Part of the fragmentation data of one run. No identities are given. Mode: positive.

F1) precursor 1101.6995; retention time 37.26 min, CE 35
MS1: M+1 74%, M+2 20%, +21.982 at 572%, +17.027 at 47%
over 30%: 665.2352, 1043.4003
10 to 30%: 666.3116, 1083.5667, 647.3113, 485.3366, 892.3502, 1084.6989
up to 10%: 486.2530, 607.4052, 339.2691, 1044.5051, 648.3198, 504.2624

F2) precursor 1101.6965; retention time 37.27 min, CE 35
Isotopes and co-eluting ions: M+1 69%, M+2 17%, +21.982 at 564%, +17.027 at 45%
over 30%: 665.2997, 1043.3972, 1083.5072
10 to 30%: 666.2461, 647.2214, 485.2298, 1084.5858, 892.4337
up to 10%: 607.2080, 486.2101, 1044.5687, 834.3403, 648.3474, 632.2849

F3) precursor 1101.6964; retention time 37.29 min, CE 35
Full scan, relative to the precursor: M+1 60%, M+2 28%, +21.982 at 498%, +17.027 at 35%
over 30%: 665.2697, 1043.3456
10 to 30%: 666.3608, 1083.6907, 647.2798, 892.2860, 485.3730
up to 10%: 486.3030, 1044.2981, 1084.7411, 648.3021, 607.2622, 632.2535, 891.3615

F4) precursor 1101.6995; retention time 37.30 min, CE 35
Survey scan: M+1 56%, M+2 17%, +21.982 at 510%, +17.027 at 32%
over 30%: 665.2377, 1043.3983, 666.2216
10 to 30%: 1083.5560, 647.2958, 485.2408, 892.2968, 1084.6656
up to 10%: 1044.4238, 607.1659, 486.3697, 648.3867, 504.2774, 834.3547

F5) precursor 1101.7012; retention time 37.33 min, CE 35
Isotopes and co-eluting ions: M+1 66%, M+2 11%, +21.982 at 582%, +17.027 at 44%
over 30%: 665.2787, 1043.4993
10 to 30%: 666.3506, 1083.5825, 647.2294, 485.2614, 892.2892, 486.3223, 607.3505, 1084.7157
up to 10%: 1044.4205, 648.3092, 632.2557, 339.3298

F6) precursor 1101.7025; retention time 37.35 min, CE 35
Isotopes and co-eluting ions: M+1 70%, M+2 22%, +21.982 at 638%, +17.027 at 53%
over 30%: 665.2262, 1043.3682
10 to 30%: 1083.5430, 647.2478, 666.3311, 892.4044, 607.1710, 485.2513
up to 10%: 1084.6658, 486.1725, 648.2030, 1044.4143, 339.3091, 834.4165

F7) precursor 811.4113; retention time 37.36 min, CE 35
over 30%: 736.5330, 680.0366
10 to 30%: 737.4739, 801.7806, 788.6272, 722.6281, 787.9011
up to 10%: 681.0240, 793.2579, 665.7698, 666.4633, 728.1183, 723.6219, 794.1108

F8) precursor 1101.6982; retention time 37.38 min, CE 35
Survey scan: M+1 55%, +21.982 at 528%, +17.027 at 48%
over 30%: 665.2751, 1043.4303
10 to 30%: 666.4106, 1083.5420, 647.2913, 892.3680, 485.2507, 1084.6672
up to 10%: 607.2247, 486.2155, 1044.5818, 648.3804, 339.1398, 504.3548

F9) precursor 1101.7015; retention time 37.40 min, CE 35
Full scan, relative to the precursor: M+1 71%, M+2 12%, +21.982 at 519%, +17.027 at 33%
over 30%: 665.2516, 1043.4636
10 to 30%: 666.3253, 1083.5699, 647.2935, 892.3214, 1084.6575, 485.2257
up to 10%: 607.3083, 486.2041, 648.3281, 1044.5385, 834.4672, 891.3208

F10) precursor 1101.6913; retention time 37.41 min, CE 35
over 30%: 665.2617, 1043.4257, 666.3540
10 to 30%: 1083.5194, 647.2522, 892.4797, 607.3435, 485.3435, 1084.6482, 1044.5659
up to 10%: 648.2903, 486.3063, 504.2908, 891.3990

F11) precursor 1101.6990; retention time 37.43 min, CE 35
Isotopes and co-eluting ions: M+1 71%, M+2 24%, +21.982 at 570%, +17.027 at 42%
over 30%: 665.2308, 1043.4180
10 to 30%: 1083.5530, 666.3998, 647.3020, 892.3606, 485.2661, 607.2527, 1084.6769, 486.2130
up to 10%: 1044.3708, 834.3701, 339.2563, 632.3462

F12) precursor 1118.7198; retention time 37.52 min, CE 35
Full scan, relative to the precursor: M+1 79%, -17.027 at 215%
over 30%: 1101.3710
10 to 30%: 917.3842, 829.9542, 1100.3389, 1021.4717, 613.4619
up to 10%: 1081.2957, 1080.4432, 1098.6947, 1099.3756, 1072.3531, 948.6069, 1075.4053, 1091.4086

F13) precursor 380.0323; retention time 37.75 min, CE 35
over 30%: 311.9548, 310.0034, 311.0036
10 to 30%: 312.9300

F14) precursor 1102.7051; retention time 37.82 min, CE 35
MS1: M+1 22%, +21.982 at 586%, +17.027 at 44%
over 30%: 665.2842, 666.2703, 1043.3911
10 to 30%: 1083.6689, 1044.4044, 647.3101, 485.2736, 1084.5497, 892.3441, 486.2547, 607.2841
up to 10%: 893.3405, 648.3464, 834.4238

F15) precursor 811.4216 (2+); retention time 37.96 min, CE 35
over 30%: 736.5607, 680.0957
10 to 30%: 737.5182, 788.1311, 1164.5348, 722.6868, 666.1284, 801.8684
up to 10%: 1165.5944, 680.9841, 1065.5052, 789.1771, 1066.4707, 1221.6449

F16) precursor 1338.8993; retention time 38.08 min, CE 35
over 30%: 1296.2223, 1176.8043, 1290.5770, 1252.6437, 1050.5438, 1278.4034, 1262.9147, 1299.6227, 1308.1035, 609.4595, 1257.0819, 791.3708, 1233.5526, 1269.5449

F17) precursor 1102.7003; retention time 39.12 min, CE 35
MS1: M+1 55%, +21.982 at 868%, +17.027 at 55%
over 30%: 665.3137, 666.2847, 1043.4037
10 to 30%: 1083.6257, 1044.4082, 892.3811, 647.3322, 1084.5829, 486.3056
up to 10%: 485.3058, 607.3204, 667.4027, 893.2195, 339.2318

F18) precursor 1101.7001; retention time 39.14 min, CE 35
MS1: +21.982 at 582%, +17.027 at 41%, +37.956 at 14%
over 30%: 665.2686
10 to 30%: 1043.4381, 1083.5319, 666.3491, 647.2489, 485.2446, 892.3324, 1084.5475, 486.2213
up to 10%: 607.3439, 648.2528, 1044.4663, 891.4436, 834.2433

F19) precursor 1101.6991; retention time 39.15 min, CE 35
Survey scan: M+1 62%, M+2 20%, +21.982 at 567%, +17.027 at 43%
over 30%: 665.3159, 1043.3588
10 to 30%: 1083.5559, 666.3578, 647.2604, 485.3591, 1084.6708, 891.8071
up to 10%: 607.2631, 1044.5367, 486.2126, 892.4736, 648.3432, 834.1896

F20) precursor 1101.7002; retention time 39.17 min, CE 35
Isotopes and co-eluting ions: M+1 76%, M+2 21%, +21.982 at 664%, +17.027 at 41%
over 30%: 665.2416, 1043.3958
10 to 30%: 1083.5824, 666.3181, 647.3083, 485.2534, 1084.5594, 892.4875
up to 10%: 607.3250, 648.3917, 1044.5358, 891.7302, 486.2102, 339.2637

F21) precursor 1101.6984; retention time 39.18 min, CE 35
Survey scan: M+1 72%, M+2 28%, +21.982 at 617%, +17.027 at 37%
over 30%: 665.2985, 1043.4586
10 to 30%: 666.3687, 1083.5388, 647.2855, 485.2779, 607.2480, 892.4625, 1044.4724
up to 10%: 1084.5955, 486.2520, 648.2354, 891.4869, 632.2395

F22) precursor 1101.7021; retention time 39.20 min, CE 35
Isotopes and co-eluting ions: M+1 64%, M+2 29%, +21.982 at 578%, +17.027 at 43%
over 30%: 665.2507, 1043.3363
10 to 30%: 1083.5536, 666.3558, 647.2281, 892.2600, 1044.5198, 485.3367, 1084.6075
up to 10%: 607.2628, 486.2281, 859.4075, 648.3900, 745.3762

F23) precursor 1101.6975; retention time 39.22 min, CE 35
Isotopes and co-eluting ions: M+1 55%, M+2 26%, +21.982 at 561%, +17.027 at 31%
over 30%: 665.2993, 1043.4352
10 to 30%: 1083.6206, 666.4131, 647.2205, 892.3768, 485.2222, 1084.6686
up to 10%: 607.3283, 648.2899, 486.3140, 891.4796, 1044.5513, 859.3704

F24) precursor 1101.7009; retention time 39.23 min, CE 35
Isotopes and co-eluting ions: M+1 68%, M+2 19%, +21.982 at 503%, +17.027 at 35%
over 30%: 665.2502, 1043.3756
10 to 30%: 666.3719, 1083.5487, 647.2885, 1084.6414, 892.3418, 485.2878
up to 10%: 1044.4768, 607.2084, 486.2823, 891.4166, 648.2334, 859.4144

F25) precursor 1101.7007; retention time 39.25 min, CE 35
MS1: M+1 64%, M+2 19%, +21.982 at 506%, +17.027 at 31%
over 30%: 665.2852, 1043.4639
10 to 30%: 666.3307, 1083.5811, 647.2975, 1084.7515, 892.4031
up to 10%: 648.2460, 607.2513, 485.2857, 486.2803, 1044.5149, 893.3630, 339.2472

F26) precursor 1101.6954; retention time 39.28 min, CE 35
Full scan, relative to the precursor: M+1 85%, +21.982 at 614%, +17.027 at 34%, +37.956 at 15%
over 30%: 665.2628, 1043.4098
10 to 30%: 666.2333, 1083.5575, 647.3179, 485.3985, 892.3054, 607.3331, 1084.6821
up to 10%: 1044.4664, 486.3563, 648.3645, 859.3978, 504.2983

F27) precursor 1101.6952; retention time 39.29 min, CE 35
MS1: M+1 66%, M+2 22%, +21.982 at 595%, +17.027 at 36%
over 30%: 665.2756, 1043.3452
10 to 30%: 666.2915, 1083.5381, 647.2552, 892.3514, 485.2141, 1084.5249
up to 10%: 486.3212, 607.2598, 1044.3156, 339.2794, 648.2905, 891.2284

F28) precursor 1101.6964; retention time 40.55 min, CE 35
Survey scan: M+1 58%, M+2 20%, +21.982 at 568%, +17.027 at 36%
over 30%: 665.2731, 1043.4647
10 to 30%: 666.3584, 1083.5481, 647.2151, 892.5255, 485.2599, 1084.6237
up to 10%: 607.2704, 1044.5867, 486.2283, 745.3721, 339.2877, 834.0807

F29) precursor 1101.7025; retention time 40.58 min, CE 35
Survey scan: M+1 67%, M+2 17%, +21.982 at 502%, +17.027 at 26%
over 30%: 665.2340, 666.2256, 1043.4172
10 to 30%: 1083.6340, 647.3250, 1044.3854, 1084.5255, 892.3534, 607.2949, 485.2858, 486.2546
up to 10%: 893.2518, 648.3012, 504.2772

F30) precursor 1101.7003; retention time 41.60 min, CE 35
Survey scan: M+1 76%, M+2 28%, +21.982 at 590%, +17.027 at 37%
over 30%: 665.2589, 1043.4526
10 to 30%: 1083.5634, 666.3564, 647.3304, 1084.6317, 607.3300, 892.3746, 485.2767, 486.2215
up to 10%: 648.2808, 1044.4650, 339.1909, 891.3501

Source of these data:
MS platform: LTQ-FT (Thermo Fisher Scientific)
Sample: blank or medium control
Study: Arabidopsis thaliana leaf metabolite analysis
